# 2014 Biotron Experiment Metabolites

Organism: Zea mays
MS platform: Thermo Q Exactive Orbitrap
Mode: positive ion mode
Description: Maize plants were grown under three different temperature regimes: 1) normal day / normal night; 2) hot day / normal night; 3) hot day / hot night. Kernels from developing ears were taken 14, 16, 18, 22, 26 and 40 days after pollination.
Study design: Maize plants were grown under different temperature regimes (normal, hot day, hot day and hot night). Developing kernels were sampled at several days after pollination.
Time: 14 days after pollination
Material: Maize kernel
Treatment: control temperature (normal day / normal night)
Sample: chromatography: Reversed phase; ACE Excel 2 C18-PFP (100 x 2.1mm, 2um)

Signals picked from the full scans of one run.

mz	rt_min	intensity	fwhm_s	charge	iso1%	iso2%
124.0154	5.89	5.8e5	34	-	-	-
120.0241	5.89	3.3e5	56	-	-	-
223.9882	5.89	2.8e5	310	-	-	-
148.0186	5.89	1.7e5	70	-	-	-
81.5212	5.90	9.8e5	2	-	-	-
290.0860	5.92	4.0e5	6	-	-	-
217.9596	5.93	1.5e5	60	-	-	-
136.0621	5.94	2.3e5	13	-	-	-
81.5212	5.95	1.2e6	3	-	-	-
150.0144	5.97	1.4e6	74	-	-	-
70.0133	5.97	8.5e5	6	-	-	-
140.9821	5.97	2.6e5	70	-	-	-
81.5212	5.99	1.4e6	3	-	-	-
247.1286	6.00	1.6e5	7	1	10	-
70.0133	6.01	8.7e5	2	-	-	-
82.0229	6.01	9.8e4	8	-	-	-
176.9720	6.02	7.2e5	241	-	-	-
204.9670	6.02	1.2e5	66	-	-	-
279.9246	6.02	1.2e5	42	-	-	-
141.9781	6.02	5.9e5	57	-	-	-
195.9684	6.02	2.3e5	55	-	-	-
137.9873	6.04	3.4e5	77	-	-	-
186.9565	6.06	9.6e5	93	-	-	-
70.0133	6.06	9.5e5	7	-	-	-
138.9863	6.06	3.0e5	185	-	-	-
131.9746	6.06	2.3e5	74	-	-	-
167.9773	6.08	5.6e5	66	-	-	-
180.9900	6.08	1.9e5	74	-	-	-
81.5212	6.10	1.8e6	5	-	-	-
89.5073	6.10	1.5e5	9	-	-	-
301.0897	6.11	2.0e5	5	1	14	-
168.0362	6.11	1.7e5	5	2	12	-
179.5442	6.12	3.1e5	5	2	14	-
199.9964	6.15	2.6e5	85	-	-	-
110.5223	6.15	1.6e5	4	-	-	-
82.0229	6.16	1.2e5	9	-	-	-
110.5223	6.17	1.8e5	2	-	-	-
89.5074	6.19	2.3e5	5	-	-	-
91.0282	6.19	1.0e6	77	-	-	-
70.0133	6.19	8.8e5	2	-	-	-
119.0014	6.19	2.8e5	61	-	-	-
158.0030	6.20	4.4e5	86	-	-	-
229.1546	6.20	4.3e5	31	1	14	-
132.1023	6.20	1.8e5	18	-	-	-
104.5239	6.20	2.3e5	50	-	-	-
70.0133	6.22	8.2e5	5	-	-	-
123.0555	6.22	1.3e5	4	-	-	-
89.5074	6.25	3.4e5	4	-	-	-
137.0460	6.26	1.1e5	4	-	-	-
82.0229	6.27	1.5e5	7	-	-	-
123.0555	6.29	1.2e5	3	-	-	-
99.5130	6.30	5.6e5	75	-	-	-
333.5691	6.32	1.3e5	9	2	29	-
89.5073	6.32	4.2e5	5	-	-	-
113.9642	6.33	6.9e5	89	-	-	-
279.1012	6.33	3.6e5	5	1	12	-
110.5223	6.33	3.5e5	7	-	-	-
73.0656	6.34	1.9e5	8	-	-	-
123.0555	6.34	1.2e5	3	-	-	-
70.0132	6.35	7.7e5	4	-	-	-
132.0038	6.35	3.9e5	109	-	-	-
241.1543	6.35	2.9e5	17	-	-	-
101.5283	6.35	1.6e5	48	-	-	-
193.9891	6.35	1.4e5	116	-	-	-
116.0024	6.35	1.2e5	81	-	-	-
149.0599	6.36	3.1e5	4	1	12	-
167.0836	6.36	1.5e5	5	-	-	-
131.0493	6.36	1.8e5	4	-	-	-
156.9663	6.36	1.7e5	101	-	-	-
250.0383	6.36	1.2e5	4	-	-	-
103.0547	6.36	1.0e5	5	-	-	-
210.0501	6.37	1.5e5	4	-	-	-
152.0570	6.37	1.3e6	3	1	5	-
91.0252	6.37	1.9e5	78	-	-	-
306.0802	6.38	4.1e5	3	1	11	-
177.9577	6.38	1.2e5	89	-	-	-
90.5075	6.38	9.9e4	6	-	-	-
130.0083	6.38	2.0e5	85	-	-	-
89.5074	6.39	4.9e5	2	-	-	-
100.5107	6.39	2.7e5	70	-	-	-
123.0555	6.40	1.3e5	6	-	-	-
235.9623	6.40	1.1e5	104	-	-	-
162.0023	6.41	1.2e5	92	-	-	-
92.5229	6.43	4.1e5	101	-	-	-
70.0133	6.44	8.5e5	3	-	-	-
110.5223	6.44	4.0e5	6	-	-	-
173.0785	6.46	1.2e5	17	-	-	-
172.9566	6.46	1.2e5	99	-	-	-
110.5222	6.46	4.3e5	2	-	-	-
89.5074	6.48	6.0e5	7	-	-	-
100.0335	6.48	4.9e5	67	-	-	-
108.5370	6.48	1.4e5	1	-	-	-
176.1396	6.49	1.0e5	37	-	-	-
162.9985	6.52	1.4e6	96	-	-	-
70.0132	6.52	8.1e5	6	-	-	-
146.1178	6.52	1.7e5	7	-	-	-
123.0555	6.52	1.3e5	171	-	-	-
124.0374	6.52	1.3e5	32	-	-	-
190.9930	6.52	5.2e5	94	-	-	-
110.5223	6.52	4.9e5	3	-	-	-
123.0491	6.54	1.5e5	8	-	-	-
219.0799	6.55	1.5e5	6	-	-	-
100.0293	6.56	1.6e5	96	-	-	-
94.5464	6.57	1.0e5	7	-	-	-
464.0825	6.58	4.5e5	3	1	16	-
272.0308	6.58	9.8e4	3	-	-	-
540.1431	6.60	1.1e5	3	-	-	-
164.0742	6.61	3.7e5	5	1	7	-
94.5462	6.61	1.1e5	8	-	-	-
138.0552	6.62	4.7e5	5	1	8	-
322.0901	6.62	2.4e5	4	1	16	-
538.1269	6.63	1.2e6	4	1	22	8
110.5224	6.63	5.6e5	6	-	-	-
288.5411	6.63	5.5e5	3	2	23	-
123.0809	6.64	1.4e5	32	-	-	-
204.0869	6.66	3.4e5	12	-	-	-
90.5075	6.66	1.3e5	16	-	-	-
99.0129	6.66	1.1e5	84	-	-	-
186.0764	6.66	1.1e5	21	-	-	-
211.0496	6.67	1.1e5	4	2	39	-
98.0143	6.68	1.8e5	93	-	-	-
130.5444	6.68	3.6e5	5	-	-	-
142.0522	6.69	1.6e6	5	-	-	-
162.5653	6.69	2.6e5	5	2	19	-
151.0574	6.69	2.1e5	4	2	16	-
142.5539	6.69	1.6e5	5	-	-	-
139.5495	6.69	1.6e5	4	-	-	-
247.0489	6.69	1.2e5	5	-	-	-
150.0384	6.69	1.2e5	4	-	-	-
70.0132	6.70	6.6e5	4	-	-	-
325.0896	6.70	1.3e5	3	-	-	-
123.0492	6.71	1.5e5	8	-	-	-
413.1426	6.71	1.1e5	4	1	20	-
89.5073	6.71	7.0e5	13	-	-	-
70.0133	6.72	6.7e5	3	-	-	-
123.0491	6.72	2.9e5	4	-	-	-
232.1181	6.72	1.6e5	6	-	-	-
176.0743	6.74	2.6e5	11	1	7	-
220.1178	6.75	1.5e6	4	1	9	-
242.1002	6.75	3.4e5	3	1	11	-
170.5628	6.75	3.3e5	4	2	15	-
150.0497	6.75	2.3e5	4	2	14	-
311.0739	6.75	9.7e4	3	-	-	-
180.0634	6.75	8.3e5	9	-	-	-
112.0762	6.75	2.1e5	11	-	-	-
139.5445	6.76	4.5e5	9	-	-	-
203.1392	6.76	1.4e5	11	-	-	-
128.0367	6.76	9.9e4	10	-	-	-
77.9993	6.76	1.1e5	82	-	-	-
195.1231	6.78	1.7e5	14	-	-	-
126.0553	6.78	1.2e5	82	-	-	-
216.0996	6.79	2.4e5	15	-	-	-
70.0132	6.80	7.0e5	6	-	-	-
233.6239	6.80	1.8e5	4	2	27	-
123.0490	6.80	1.7e5	2	-	-	-
97.9920	6.82	4.1e5	99	-	-	-
97.5151	6.83	3.1e5	88	-	-	-
432.1288	6.83	2.1e5	4	1	18	-
194.1179	6.84	5.7e5	52	-	-	-
123.0491	6.85	2.1e5	3	-	-	-
155.0236	6.86	2.3e5	4	-	-	-
175.5367	6.86	1.1e5	5	-	-	-
70.0132	6.87	6.2e5	4	-	-	-
217.1049	6.87	6.1e5	12	1	9	-
240.1805	6.87	3.2e5	12	1	12	-
123.0490	6.87	2.6e5	2	-	-	-
163.9981	6.87	1.1e5	92	-	-	-
99.0144	6.88	2.7e5	90	-	-	-
164.9942	6.88	2.5e5	88	-	-	-
94.5461	6.88	1.4e5	8	-	-	-
344.5811	6.91	1.6e5	4	2	33	-
142.0522	6.91	1.2e5	3	-	-	-
171.0652	6.92	3.3e5	4	1	9	-
94.5462	6.92	1.5e5	8	-	-	-
355.0995	6.92	1.2e5	4	-	-	-
227.0625	6.93	1.7e5	4	2	24	-
173.6389	6.94	4.4e5	5	2	16	-
116.5469	6.95	1.6e5	25	-	-	-
210.1126	6.97	1.2e5	20	-	-	-
158.4898	6.97	1.5e5	64	-	-	-
111.0920	6.97	1.1e5	38	-	-	-
126.1281	6.98	1.5e5	37	-	-	-
89.5073	6.98	1.0e6	18	-	-	-
161.0031	6.98	1.4e5	93	-	-	-
83.5177	6.98	1.1e5	40	-	-	-
94.5462	7.01	1.8e5	9	-	-	-
196.5382	7.03	1.2e5	3	-	-	-
102.0613	7.04	1.9e5	10	-	-	-
70.0132	7.06	6.0e5	3	-	-	-
102.0622	7.07	1.9e5	7	-	-	-
233.0592	7.07	1.0e5	14	-	-	-
311.1235	7.07	5.1e5	4	1	14	-
143.0398	7.07	3.1e5	91	-	-	-
126.0392	7.07	1.1e5	6	-	-	-
83.5176	7.08	1.3e5	5	-	-	-
70.0132	7.10	5.8e5	2	-	-	-
102.0077	7.10	2.0e5	7	-	-	-
91.5245	7.11	1.2e5	102	-	-	-
181.0860	7.12	3.2e5	4	1	12	-
171.0652	7.13	3.4e5	4	1	9	-
